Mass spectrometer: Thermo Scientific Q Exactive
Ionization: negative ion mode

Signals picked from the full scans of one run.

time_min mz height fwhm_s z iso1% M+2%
3.32 130.040 6.3e5 2 - - -
3.33 255.233 1.6e6 130 - - -
3.33 283.264 8.6e5 107 1 21 -
3.33 311.169 5.2e5 52 1 18 -
3.35 128.072 4.7e5 32 1 8 -
3.35 157.123 3.9e5 103 - - -
3.36 73.029 5.7e5 157 - - -
3.36 130.040 5.1e5 6 - - -
3.40 130.135 5.8e5 11 1 7 -
3.49 130.040 5.3e5 5 - - -
3.50 148.044 1.9e6 21 1 6 -
3.51 116.929 5.0e5 69 - - -
3.52 130.135 5.0e5 3 - - -
3.53 160.935 5.2e5 65 - - -
3.57 130.135 4.5e5 4 - - -
3.64 130.135 3.9e5 4 - - -
3.68 130.135 4.2e5 8 - - -
3.78 79.957 6.0e5 7 - - -
3.81 123.963 4.7e5 3 - - -
3.82 123.964 4.7e5 3 - - -
3.84 182.989 7.0e5 181 - - -
3.84 206.010 4.7e5 62 - - -
3.85 125.011 9.7e5 14 - - -
3.85 249.022 6.6e5 10 1 4 8
3.85 125.007 3.7e5 12 - - -
3.86 124.007 4.4e7 14 1 0 5
3.87 79.957 1.0e6 8 - - -
3.87 271.004 9.2e5 26 - - -
3.90 180.067 3.7e6 34 1 10 1
3.90 122.976 5.0e5 22 - - -
3.90 183.005 3.7e5 44 1 8 -
3.91 167.010 4.2e5 37 1 18 -
3.96 124.052 3.9e5 5 - - -
4.11 121.031 3.7e5 179 - - -
4.31 225.015 7.4e5 28 - - -
4.31 79.957 4.3e5 8 - - -
4.32 104.021 5.6e5 67 - - -
4.39 105.017 1.2e6 72 - - -
4.40 134.866 4.3e5 22 - - -
4.40 195.051 3.9e5 74 - - -
4.41 119.976 3.5e6 27 - - -
4.41 79.957 7.9e5 7 - - -
4.41 126.905 6.5e5 19 - - -
4.41 179.038 4.3e5 11 1 8 -
4.42 116.072 3.1e7 14 1 6 -
4.42 119.017 7.6e5 11 1 6 5
4.42 124.052 4.6e5 4 - - -
4.45 123.964 3.6e5 4 - - -
4.48 208.985 4.3e5 50 - - -
4.49 146.908 4.1e5 61 - - -
4.51 146.966 1.6e6 43 - - -
4.61 126.905 4.3e5 8 - - -
4.72 126.905 4.2e5 10 - - -
4.74 237.091 7.1e5 30 1 9 -
4.74 180.924 5.8e5 64 - - -
4.96 126.905 4.1e5 4 - - -
5.11 125.900 2.4e6 4 - - -
5.14 118.041 1.5e6 32 - - -
5.14 149.055 7.6e5 32 - - -
5.15 185.076 9.3e6 32 1 0 1
5.15 371.160 3.8e5 27 - - -
5.16 379.146 4.2e6 10 - - -
5.16 92.034 2.4e6 32 - - -
5.16 167.066 1.1e6 31 - - -
5.16 378.149 1.0e6 10 - - -
5.17 248.072 7.0e6 36 - - -
5.17 245.097 3.2e6 31 - - -
5.17 74.024 1.5e6 32 - - -
5.17 123.049 1.0e6 31 - - -
5.17 105.038 9.5e5 33 - - -
5.17 136.863 8.4e5 42 - - -
5.17 184.073 4.1e5 31 - - -
5.18 223.050 1.6e6 9 - - -
5.19 221.053 4.7e6 10 - - -
5.19 132.868 3.3e6 52 - - -
5.19 116.973 4.5e5 12 - - -
5.20 123.902 5.0e6 27 - - -
5.20 125.900 3.6e6 23 - - -
5.20 134.866 3.4e6 25 - - -
5.20 86.000 1.8e6 176 - - -
5.20 117.019 1.4e6 26 - - -
5.20 127.897 7.7e5 27 - - -
5.24 140.963 3.7e5 4 - - -
5.27 105.990 1.8e6 108 - - -
5.29 119.035 6.8e5 76 - - -
5.39 140.963 4.0e5 14 1 5 -
5.40 155.874 6.0e5 63 - - -
5.42 141.017 3.3e7 101 1 5 -
5.47 223.020 5.9e5 67 - - -
5.48 217.003 2.6e6 42 1 7 -
5.48 136.863 6.6e5 4 - - -
5.48 141.071 4.1e5 7 - - -
5.49 201.025 1.1e6 34 1 6 -
5.49 188.056 5.1e5 12 - - -
5.51 126.905 8.9e5 32 - - -
5.52 281.108 2.7e6 2 1 11 -
5.52 147.947 1.2e6 3 1 4 41
5.52 156.927 1.0e6 2 - - -
5.53 263.097 1.3e7 2 1 12 4
5.53 147.068 3.1e6 2 1 9 -
5.53 233.087 1.6e6 2 1 11 -
5.54 132.946 6.1e5 3 - - -
5.57 434.948 1.5e6 9 1 15 23
5.57 532.925 6.3e5 7 1 17 29
5.58 352.945 2.8e7 6 1 8 22
5.58 254.968 2.2e7 6 1 6 14
5.58 450.922 1.3e7 6 1 9 27
5.58 548.899 4.2e6 5 1 11 31
5.58 646.876 1.6e6 5 1 15 32
5.58 744.853 5.9e5 5 1 20 41
5.58 356.941 4.2e5 6 1 7 -
5.59 156.991 4.0e8 7 1 5 8
5.59 142.975 1.9e6 9 - - -
5.59 506.888 4.0e5 6 1 19 45
5.60 408.911 8.3e5 6 1 12 27
5.60 143.970 7.4e5 6 - - -
5.60 132.946 7.4e5 6 - - -
5.60 310.934 7.3e5 7 - - -
5.61 336.971 2.6e6 10 1 8 15
5.62 238.994 1.9e6 9 - - -
5.63 155.002 8.4e5 3 - - -
5.63 216.028 4.1e5 3 - - -
5.67 263.097 1.6e6 4 - - -
5.67 147.068 3.9e5 5 - - -
5.68 216.028 9.8e5 3 1 5 6
5.70 83.025 2.4e6 6 1 4 -
5.70 147.947 1.3e6 7 1 3 44
5.70 103.957 3.8e5 7 - - -
5.71 182.988 5.4e5 8 - - -
5.73 146.908 4.0e5 3 - - -
5.74 118.051 4.3e6 7 1 4 1
5.74 123.902 2.6e6 3 - - -
5.74 105.990 1.6e6 6 - - -
5.74 86.000 1.4e6 6 - - -
5.74 155.002 1.2e6 9 - - -
5.74 126.905 1.1e6 5 - - -
5.74 89.024 1.0e6 13 1 4 -
5.74 201.025 1.0e6 7 - - -
5.74 125.900 8.8e5 3 - - -
5.74 132.868 6.9e5 2 - - -
5.74 119.035 6.6e5 13 - - -
5.74 112.986 5.8e5 6 - - -
5.74 125.899 5.6e5 3 - - -
5.74 105.017 5.3e5 5 - - -
5.74 127.897 3.7e5 3 - - -
5.74 134.865 3.7e5 2 - - -
5.75 146.966 6.0e5 2 - - -
5.76 238.994 2.3e6 3 - - -
5.76 143.991 2.0e6 2 - - -
5.76 119.017 1.6e6 2 - - -
5.76 179.038 1.2e6 3 - - -
5.76 203.029 4.1e5 3 - - -
5.76 299.006 3.8e5 5 - - -
5.77 200.054 4.2e6 3 1 5 -
5.77 320.997 4.1e6 3 1 8 10
5.77 403.000 4.0e6 3 1 10 8
5.77 485.003 2.3e6 3 1 11 -
5.77 282.057 6.8e5 4 - - -
5.78 567.006 1.6e6 3 1 15 8
5.78 649.009 9.8e5 3 1 21 -
5.78 181.009 8.3e5 4 - - -
5.78 509.021 7.4e5 20 - - -
5.78 731.012 6.5e5 3 - - -
5.78 99.006 5.4e5 6 - - -
5.79 223.129 4.8e5 7 - - -
5.80 141.017 8.2e8 21 - - -
5.80 127.001 3.4e6 20 - - -
5.80 127.997 2.2e6 20 - - -
5.80 727.018 6.5e5 3 - - -
5.80 305.197 5.3e5 7 - - -
5.81 116.973 1.2e6 16 - - -
5.81 291.007 1.0e6 15 - - -
5.81 209.004 6.7e5 17 - - -
5.82 362.982 3.9e5 8 - - -
5.82 223.020 1.7e8 16 - - -
5.82 961.046 3.7e6 8 - - -
5.82 920.045 1.6e6 8 1 30 -
5.82 386.781 1.2e6 9 1 11 -
5.82 373.010 8.3e5 12 1 10 -
5.82 839.045 5.4e5 8 - - -
5.82 891.024 3.8e5 11 - - -
5.83 305.023 2.4e8 15 1 9 2
5.83 387.026 1.9e8 12 1 11 -
5.83 469.029 1.1e8 11 1 13 2
5.83 551.032 6.9e7 11 1 14 3
5.83 633.035 4.1e7 10 1 17 4
5.83 715.038 2.9e7 9 1 19 5
5.83 880.047 1.9e6 8 - - -
5.83 140.993 6.5e5 8 - - -
5.83 468.702 6.3e5 8 - - -
5.83 715.540 6.3e5 7 - - -
5.83 118.970 4.4e5 13 - - -
5.83 390.034 3.9e5 10 - - -
5.83 537.017 3.7e5 9 - - -
5.84 756.040 2.0e6 8 2 51 -
5.84 469.353 6.1e5 11 1 11 -
5.85 838.043 2.4e6 8 2 63 -
5.85 455.014 5.9e5 11 - - -
5.86 797.041 1.5e7 8 1 20 5
5.86 224.023 1.1e7 16 1 3 -
5.86 879.044 7.7e6 8 - - -
5.86 389.030 3.5e6 11 - - -
5.86 225.024 2.0e6 16 - - -
5.86 797.543 1.4e6 7 - - -
5.86 879.545 1.2e6 6 1 22 -
5.86 920.546 9.8e5 7 1 21 -
5.86 961.548 9.3e5 7 2 125 -
5.86 881.049 5.2e5 6 - - -
5.86 140.999 4.8e5 6 - - -
5.86 472.037 3.8e5 11 - - -
5.87 387.269 1.1e6 12 1 8 -
5.87 674.037 7.5e5 8 2 46 -
5.87 850.023 5.1e5 12 - - -
5.87 963.052 3.7e5 6 - - -
5.88 141.000 8.0e5 3 - - -
5.88 141.034 6.8e5 6 - - -
5.89 141.072 1.9e6 2 - - -
5.89 141.041 6.1e5 10 - - -
5.90 142.020 3.7e7 21 1 19 -
5.90 809.021 4.9e5 15 2 78 -
5.91 305.193 1.7e6 10 - - -
5.93 141.071 1.0e7 4 1 4 -
5.93 223.126 1.5e6 11 1 5 -
5.93 738.999 7.3e5 18 - - -
5.93 903.005 6.6e5 17 1 30 -
5.93 768.020 5.8e5 10 1 28 -
5.93 144.024 3.9e5 19 - - -
5.94 143.991 8.6e5 6 - - -
5.94 985.007 4.9e5 16 - - -
5.95 140.964 8.1e6 3 - - -
5.95 119.017 7.0e5 6 - - -
5.95 686.017 6.2e5 11 - - -
5.95 528.066 4.7e5 15 - - -
5.96 141.071 9.8e6 3 - - -
5.96 140.963 8.6e6 5 - - -
5.96 143.023 6.6e5 20 - - -
5.97 223.128 1.2e6 4 - - -
5.97 75.008 7.7e5 6 - - -
5.97 119.035 4.6e5 8 - - -
5.98 427.018 1.4e6 20 - - -
5.98 222.914 1.2e6 7 1 5 -
5.98 304.853 1.2e6 7 - - -
5.98 364.060 9.8e5 15 - - -
5.98 656.996 8.5e5 19 1 20 -
5.98 821.002 7.0e5 18 - - -
5.98 386.784 6.5e5 7 - - -
5.98 492.990 6.2e5 15 - - -
5.98 118.970 3.7e5 6 - - -
5.99 200.054 4.5e6 16 1 7 -
5.99 282.057 9.2e5 14 - - -
5.99 446.063 6.9e5 16 - - -
5.99 410.987 6.6e5 16 - - -
5.99 99.006 6.3e5 9 - - -
5.99 389.291 4.8e5 25 - - -
5.99 141.966 4.3e5 11 - - -
5.99 141.036 4.1e5 15 - - -
6.00 345.016 2.4e6 16 1 9 -
6.00 263.012 1.7e6 16 - - -
6.00 181.009 1.1e6 16 - - -
6.00 574.993 9.3e5 12 - - -
6.00 387.267 3.8e5 6 - - -
6.02 305.192 8.2e5 5 - - -
6.03 141.071 7.8e6 5 - - -
6.03 155.002 1.3e6 8 - - -
6.03 89.024 7.0e5 10 - - -
6.03 222.914 6.3e5 7 - - -
6.04 140.963 6.7e6 8 - - -
6.04 138.988 4.9e5 30 - - -
6.06 83.025 6.9e5 6 - - -
6.06 99.006 6.8e5 9 - - -
6.06 245.043 3.7e5 6 - - -
6.07 304.854 5.9e5 6 - - -
6.09 74.024 5.7e5 4 - - -
6.09 116.973 5.4e5 5 - - -
6.11 390.001 4.8e5 6 1 6 -
6.12 225.994 3.8e5 6 - - -
6.13 118.051 3.5e6 16 1 5 -
6.13 119.017 2.1e6 9 1 4 5
6.13 179.038 1.4e6 8 1 7 4
6.13 156.028 1.1e6 6 1 5 -
6.13 299.006 5.1e5 20 - - -
6.13 123.902 3.9e5 3 - - -
6.14 143.991 3.8e6 6 - - -
6.14 203.029 1.4e6 3 1 5 -
6.14 227.065 7.7e5 3 1 8 -
6.14 155.071 3.7e5 11 1 11 -
6.14 113.061 3.6e5 8 - - -
6.15 230.039 4.0e5 7 - - -
6.16 114.936 5.0e5 5 - - -
6.16 279.092 4.3e5 9 1 15 -
6.17 116.072 4.1e5 96 1 8 -
6.18 141.071 2.5e6 5 - - -
6.19 103.957 4.1e5 7 - - -
6.20 147.946 1.4e6 33 1 5 44
6.20 126.905 1.2e6 7 - - -
6.21 125.899 7.6e5 4 - - -
6.22 146.966 7.4e6 7 - - -
6.22 140.964 1.6e6 3 - - -
6.23 105.017 9.7e5 20 - - -
6.23 114.936 7.6e5 4 - - -
6.23 104.021 5.0e5 19 - - -
6.24 156.991 1.9e6 31 - - -
6.25 74.024 1.0e6 19 1 3 -
6.25 116.929 4.1e5 16 - - -
6.26 141.071 1.4e6 2 - - -
6.27 119.017 4.3e5 194 - - -
6.28 86.000 1.2e6 59 - - -
6.30 134.866 4.5e5 14 - - -
6.31 141.071 1.0e6 9 - - -
6.35 141.071 9.9e5 4 - - -
6.38 87.009 4.6e5 164 - - -
6.39 145.062 5.1e6 17 1 6 -
6.40 140.964 8.3e5 3 - - -
6.40 127.051 4.3e5 16 1 6 -
6.41 195.051 3.2e6 11 1 7 1
6.42 217.003 3.3e6 25 1 6 -
6.42 201.025 1.1e6 25 1 13 14
6.42 114.936 1.1e6 11 - - -
6.43 145.051 5.0e5 13 1 7 -
6.43 116.935 5.0e5 52 - - -
6.44 171.958 9.1e5 44 1 5 47
6.45 140.963 8.4e5 9 - - -
6.46 146.908 1.1e6 39 1 3 46
6.46 180.923 3.7e5 16 - - -
6.47 123.902 1.1e7 79 - - -
6.47 125.900 8.4e6 78 - - -
6.47 127.897 1.6e6 78 1 2 -
6.47 155.874 8.4e5 9 - - -
6.47 140.963 5.6e5 3 - - -
6.48 136.863 6.0e5 26 - - -
6.48 132.868 2.3e6 27 - - -
6.48 134.865 1.3e6 16 - - -
6.49 223.798 4.2e5 24 - - -
6.49 221.800 3.9e5 26 - - -
6.53 104.035 3.0e6 24 1 4 -
6.57 133.014 1.9e7 20 1 0 1
6.57 145.014 6.4e6 6 1 5 1
6.57 101.024 1.6e6 7 1 4 -
6.61 141.070 4.1e5 6 1 5 -
6.62 134.018 8.2e5 20 - - -
6.64 141.071 4.1e5 5 - - -
6.65 146.046 3.5e6 12 1 6 1
6.65 102.056 4.3e5 14 1 5 -
6.65 140.963 3.9e5 4 - - -
6.71 115.004 4.0e6 10 1 4 1
6.72 71.014 4.6e5 12 1 5 -
6.72 140.963 4.1e5 9 1 5 -
6.73 306.077 3.9e6 14 1 11 4
6.74 165.019 3.8e5 20 - - -
6.77 242.080 8.1e5 15 1 7 -
6.78 316.117 2.1e6 15 1 9 -
6.79 131.083 5.6e5 19 - - -
6.82 174.088 4.8e5 18 1 7 -
6.82 140.964 3.6e5 4 - - -
6.83 141.071 3.8e5 5 - - -
6.90 251.071 1.8e6 7 1 8 4
6.90 141.071 3.9e5 5 - - -
6.93 140.963 3.9e5 7 - - -
7.05 214.049 2.4e6 17 - - -
7.06 141.071 3.7e5 2 - - -
7.07 188.056 3.5e6 7 1 8 1
7.14 166.015 3.9e5 31 1 8 -
7.16 401.130 9.7e5 20 1 15 2
7.17 179.056 1.1e6 19 - - -
7.18 117.020 7.4e6 8 1 4 1
7.19 73.029 8.9e5 21 1 3 -
7.20 239.077 7.8e5 18 1 7 -
7.25 147.030 7.3e5 11 1 7 -
7.48 146.046 1.1e7 11 1 6 1
7.48 128.035 1.4e6 12 1 6 -
7.48 102.056 1.4e6 11 1 5 -
7.48 168.028 5.0e5 14 1 6 -
7.52 98.025 3.5e6 14 - - -
7.54 132.965 5.6e5 8 - - -
7.56 133.063 4.7e5 9 - - -
7.61 71.014 3.9e5 10 - - -
7.62 133.014 5.4e7 14 1 5 1
7.62 306.077 1.2e7 17 1 11 4
7.62 115.004 3.2e6 14 1 5 1
7.62 328.058 9.6e5 16 1 11 4
7.65 133.063 6.2e5 6 1 5 -
7.68 132.965 6.2e5 8 - - -
7.68 133.064 5.2e5 5 - - -
7.75 132.030 1.5e6 26 1 4 1
7.89 114.936 6.1e5 68 - - -
7.90 160.062 3.7e5 13 - - -
8.03 155.874 3.8e5 51 - - -
8.17 103.004 6.6e5 68 - - -
8.19 182.989 5.6e5 563 - - -
8.19 382.550 4.1e5 7 - - -
8.26 125.900 5.2e6 69 - - -
8.26 171.958 6.3e5 56 - - -
8.26 141.071 3.6e5 8 - - -
8.38 132.868 7.7e5 46 - - -
8.40 96.960 7.6e6 7 - - -
8.41 147.947 6.8e5 62 - - -
8.41 134.865 4.1e5 53 - - -
8.42 173.009 6.8e5 7 1 7 -
8.44 110.985 4.6e5 11 - - -
8.59 346.056 4.8e5 10 1 11 -
